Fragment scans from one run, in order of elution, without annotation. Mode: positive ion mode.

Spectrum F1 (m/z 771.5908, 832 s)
Product m/z | 75.026 | 149.045 | 167.055 | 286.219 | 328.265 | 360.237 | 361.239
Int. | 7 | 42 | 8 | 7 | 13 | 100 | 10

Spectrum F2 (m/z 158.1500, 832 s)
Product m/z | 75.026 | 82.106 | 102.091 | 158.154
Int. | 1 | 1 | 25 | 100

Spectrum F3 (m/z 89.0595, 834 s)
Product m/z | 60.081 | 70.065 | 72.044 | 89.059
Int. | 35 | 85 | 100 | 47

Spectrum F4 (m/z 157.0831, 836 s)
Product m/z | 57.070 | 85.992 | 102.091 | 115.964 | 157.083
Int. | 2 | 1 | 31 | 2 | 100

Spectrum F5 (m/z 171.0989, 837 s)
Product m/z | 50.908 | 72.044 | 89.071 | 117.038 | 171.099
Int. | 5 | 13 | 11 | 7 | 100

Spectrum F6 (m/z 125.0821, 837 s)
Product m/z | 62.905 | 83.060 | 125.082
Int. | 9 | 13 | 100

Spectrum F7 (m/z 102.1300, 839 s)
Product m/z | 58.065 | 59.061 | 60.044 | 74.096 | 102.128
Int. | 6 | 20 | 5 | 10 | 100

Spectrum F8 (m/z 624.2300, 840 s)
Product m/z | 73.047 | 149.045 | 167.055 | 207.032 | 209.011 | 221.084 | 222.085 | 225.042 | 226.043 | 227.022 | 239.094 | 281.050 | 295.103 | 299.061
Int. | 16 | 41 | 6 | 5 | 17 | 100 | 8 | 53 | 4 | 16 | 23 | 21 | 10 | 10

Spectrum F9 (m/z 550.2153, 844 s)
Product m/z | 73.047 | 100.084 | 127.916 | 149.045 | 206.078 | 209.011 | 221.084 | 225.043 | 239.094 | 281.051 | 299.060 | 518.604
Int. | 11 | 6 | 7 | 44 | 7 | 14 | 100 | 35 | 15 | 11 | 13 | 8

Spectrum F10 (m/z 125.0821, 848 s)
Product m/z | 54.000 | 56.953 | 125.082
Int. | 8 | 8 | 100

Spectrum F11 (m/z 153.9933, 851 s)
Product m/z | 71.940 | 72.937 | 79.997 | 80.946 | 80.995 | 81.995 | 84.994 | 89.002 | 90.000 | 92.005 | 93.033 | 101.011 | 111.044 | 112.967 | 113.964 | 117.959 | 118.960 | 119.957 | 135.970 | 140.976
Int. | 44 | 5 | 50 | 4 | 12 | 5 | 8 | 74 | 9 | 27 | 5 | 43 | 5 | 60 | 24 | 100 | 6 | 30 | 23 | 24

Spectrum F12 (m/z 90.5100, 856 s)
Product m/z | 51.910 | 56.965 | 56.967 | 72.081
Int. | 9 | 100 | 14 | 42

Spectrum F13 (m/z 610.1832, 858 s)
Product m/z | 62.937 | 73.047 | 109.043 | 149.045 | 221.084 | 222.085 | 239.095 | 268.978 | 281.051 | 285.008 | 299.062 | 355.068 | 356.072 | 474.132
Int. | 5 | 98 | 5 | 39 | 100 | 9 | 14 | 36 | 38 | 71 | 9 | 70 | 8 | 8

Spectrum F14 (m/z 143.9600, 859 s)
Product m/z | 56.965 | 61.007 | 62.929 | 70.012 | 77.020 | 79.018 | 84.960 | 103.955 | 121.966
Int. | 13 | 95 | 4 | 100 | 5 | 32 | 8 | 29 | 10

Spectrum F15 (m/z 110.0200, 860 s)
Product m/z | 56.965 | 57.935 | 61.007 | 65.992 | 68.993 | 70.013 | 71.940 | 72.081 | 72.937 | 74.938 | 77.999 | 78.999 | 82.996 | 83.997 | 87.004 | 88.004 | 90.948 | 97.953 | 98.961
Int. | 10 | 6 | 8 | 4 | 5 | 17 | 38 | 5 | 50 | 5 | 48 | 67 | 6 | 20 | 34 | 100 | 7 | 6 | 28

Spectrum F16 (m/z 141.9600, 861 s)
Product m/z | 56.965 | 61.007 | 70.013 | 79.018 | 100.957
Int. | 9 | 99 | 100 | 31 | 9

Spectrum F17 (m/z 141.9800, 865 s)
Product m/z | 56.965 | 61.007 | 70.012 | 79.018 | 100.957
Int. | 10 | 86 | 100 | 39 | 5

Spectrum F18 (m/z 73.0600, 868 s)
Product m/z | 72.081 | 73.065
Int. | 15 | 100

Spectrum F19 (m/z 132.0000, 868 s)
Product m/z | 72.937 | 75.026 | 76.993 | 78.999 | 79.997 | 81.084 | 83.997 | 88.004 | 89.002 | 98.961 | 107.921 | 110.131 | 113.964 | 114.965 | 115.150 | 115.964 | 117.959 | 120.971
Int. | 12 | 5 | 5 | 38 | 19 | 5 | 7 | 48 | 26 | 10 | 5 | 4 | 37 | 7 | 4 | 100 | 49 | 6

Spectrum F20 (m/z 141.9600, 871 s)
Product m/z | 56.965 | 61.007 | 70.013 | 77.020 | 79.018 | 88.023 | 113.964
Int. | 9 | 77 | 100 | 4 | 43 | 4 | 9

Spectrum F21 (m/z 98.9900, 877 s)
Product m/z | 54.096 | 56.965 | 59.211 | 62.737 | 64.711 | 68.649 | 69.160 | 72.937 | 88.828
Int. | 43 | 50 | 42 | 45 | 55 | 58 | 54 | 100 | 79

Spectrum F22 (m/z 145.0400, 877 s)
Product m/z | 62.929 | 63.004 | 72.009 | 84.960 | 99.955 | 100.076 | 100.935 | 101.923 | 101.931 | 102.934 | 102.986 | 103.955 | 104.008 | 104.992 | 105.046 | 106.041 | 106.049 | 107.113 | 121.966 | 122.019 | 131.962
Int. | 17 | 6 | 8 | 8 | 6 | 7 | 14 | 9 | 9 | 23 | 8 | 100 | 35 | 22 | 8 | 8 | 8 | 10 | 37 | 37 | 7

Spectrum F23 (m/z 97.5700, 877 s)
Product m/z | 56.050 | 56.965 | 72.937 | 77.999 | 87.003
Int. | 19 | 91 | 100 | 27 | 26

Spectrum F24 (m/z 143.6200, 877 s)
Product m/z | 56.965 | 61.007 | 70.012 | 77.020 | 79.018 | 84.959
Int. | 11 | 96 | 100 | 5 | 33 | 12

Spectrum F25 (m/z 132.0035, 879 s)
Product m/z | 72.937 | 73.065 | 75.026 | 77.999 | 78.999 | 79.996 | 83.997 | 87.004 | 88.004 | 89.002 | 98.961 | 113.963 | 114.966 | 115.964 | 117.959
Int. | 51 | 6 | 10 | 5 | 35 | 19 | 7 | 5 | 44 | 23 | 5 | 100 | 19 | 98 | 44

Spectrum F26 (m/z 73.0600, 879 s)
Product m/z | 51.349 | 55.271 | 62.604 | 70.783
Int. | 93 | 80 | 81 | 100

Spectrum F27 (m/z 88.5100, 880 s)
Product m/z | 56.965 | 70.065 | 72.044
Int. | 15 | 100 | 55

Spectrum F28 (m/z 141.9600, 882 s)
Product m/z | 56.942 | 56.965 | 61.007 | 70.013 | 72.937 | 79.018 | 86.026 | 97.969 | 102.013 | 113.964
Int. | 5 | 10 | 78 | 100 | 5 | 43 | 5 | 4 | 6 | 15

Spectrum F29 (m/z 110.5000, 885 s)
Product m/z | 56.965 | 61.007 | 68.993 | 70.012 | 72.937 | 77.999 | 80.044 | 82.996 | 87.004 | 88.004 | 90.947 | 98.114 | 99.065 | 100.030 | 101.008 | 102.001 | 103.009 | 104.031 | 105.070 | 106.125
Int. | 15 | 16 | 25 | 17 | 73 | 100 | 12 | 16 | 68 | 12 | 22 | 15 | 15 | 16 | 15 | 15 | 17 | 24 | 31 | 31

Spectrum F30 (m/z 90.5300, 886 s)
Product m/z | 56.965 | 61.007 | 65.039 | 70.012 | 72.081
Int. | 100 | 5 | 7 | 17 | 4

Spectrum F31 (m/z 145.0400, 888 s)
Product m/z | 62.929 | 72.009 | 84.960 | 100.076 | 103.955 | 104.009 | 121.966 | 122.019 | 131.962 | 136.034
Int. | 17 | 5 | 24 | 7 | 100 | 54 | 30 | 53 | 8 | 4

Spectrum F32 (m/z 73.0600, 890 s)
Product m/z | 54.653 | 56.707 | 59.282
Int. | 100 | 84 | 87

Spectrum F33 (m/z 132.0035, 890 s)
Product m/z | 72.937 | 73.065 | 75.026 | 77.999 | 78.999 | 79.997 | 83.996 | 87.004 | 88.004 | 89.002 | 90.947 | 98.961 | 113.963 | 114.965 | 115.964 | 117.959 | 127.979
Int. | 82 | 6 | 9 | 5 | 27 | 15 | 5 | 6 | 30 | 20 | 6 | 7 | 100 | 17 | 72 | 33 | 5

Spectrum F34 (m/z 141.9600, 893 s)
Product m/z | 56.942 | 56.965 | 60.093 | 61.007 | 61.943 | 68.889 | 70.012 | 72.937 | 77.010 | 79.018 | 97.969 | 101.055 | 102.013 | 103.947 | 113.963
Int. | 7 | 7 | 12 | 81 | 8 | 15 | 100 | 5 | 4 | 44 | 6 | 4 | 9 | 4 | 13

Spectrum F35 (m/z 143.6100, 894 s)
Product m/z | 56.965 | 61.007 | 70.013 | 79.018 | 84.960 | 102.013
Int. | 12 | 86 | 100 | 39 | 33 | 8

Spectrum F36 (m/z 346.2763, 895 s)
Product m/z | 75.026 | 93.037 | 117.073 | 199.840 | 235.870 | 286.220 | 287.222 | 304.230
Int. | 100 | 6 | 15 | 5 | 9 | 63 | 5 | 23

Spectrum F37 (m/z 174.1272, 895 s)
Product m/z | 84.959 | 104.009 | 113.964 | 122.019 | 126.955 | 130.966 | 131.929 | 132.003 | 133.007 | 133.927 | 150.014 | 174.127
Int. | 10 | 27 | 17 | 21 | 4 | 25 | 15 | 100 | 11 | 39 | 16 | 35

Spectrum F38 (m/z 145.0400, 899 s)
Product m/z | 62.929 | 63.004 | 72.009 | 84.960 | 100.076 | 103.955 | 104.009 | 121.966 | 122.019 | 131.962 | 136.035
Int. | 16 | 7 | 6 | 19 | 6 | 100 | 65 | 32 | 64 | 7 | 5

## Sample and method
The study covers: Bacteria, Fungi
Mass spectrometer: Q Exactive Plus
Study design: Thirty wood species were naturally inoculated, wetted and held at high humidity to study how wood extractive chemistry relates to microbial growth. Wood shavings and surface swab extracts were profiled by reverse phase LC-MS/MS.
Method: reverse phase LC-MS/MS, Q Exactive Plus
Extract: 50% methanol soak
Material: wood shavings extract
Dataset: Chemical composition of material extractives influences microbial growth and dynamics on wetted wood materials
